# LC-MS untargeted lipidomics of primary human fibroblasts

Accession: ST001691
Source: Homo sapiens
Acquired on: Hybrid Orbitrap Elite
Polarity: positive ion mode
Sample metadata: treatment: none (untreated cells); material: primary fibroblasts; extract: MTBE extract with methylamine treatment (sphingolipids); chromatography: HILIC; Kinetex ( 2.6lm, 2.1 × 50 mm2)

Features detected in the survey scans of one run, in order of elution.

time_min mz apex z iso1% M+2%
4.64 484.363 5.2e3 - - -
4.64 312.238 4.9e3 - - -
4.64 740.464 4.3e3 - - -
4.65 206.242 1.3e4 - - -
4.65 354.932 9.3e3 - - -
4.65 252.217 7.2e3 - - -
4.65 379.249 5.8e3 - - -
4.67 327.078 1.5e4 - - -
4.67 342.212 8.1e3 - - -
4.67 252.997 7.7e3 - - -
4.67 359.911 6.4e3 - - -
4.67 755.532 6.3e3 2 88 -
4.67 300.217 6.0e3 - - -
4.67 363.253 4.3e3 - - -
4.67 255.196 4.1e3 - - -
4.68 392.885 2.4e4 1 25 -
4.68 341.900 1.2e4 - - -
4.68 465.377 6.8e3 - - -
4.68 259.098 6.4e3 - - -
4.68 319.136 6.0e3 - - -
4.68 537.165 5.3e3 - - -
4.68 288.955 5.2e3 - - -
4.68 685.203 5.0e3 - - -
4.68 303.948 4.3e3 - - -
4.70 468.345 2.2e4 - - -
4.70 274.213 1.3e4 - - -
4.70 639.612 6.9e3 - - -
4.70 228.232 6.6e3 - - -
4.70 492.405 6.4e3 - - -
4.70 277.144 6.2e3 - - -
4.70 486.379 5.6e3 - - -
4.70 313.238 5.1e3 - - -
4.70 308.207 4.6e3 - - -
4.70 259.191 3.8e3 - - -
4.70 388.306 3.6e3 - - -
4.71 248.238 6.0e3 - - -
4.71 350.327 5.7e3 - - -
4.71 1146.333 4.6e3 - - -
4.72 791.561 1.8e4 2 83 -
4.72 466.329 1.6e4 - - -
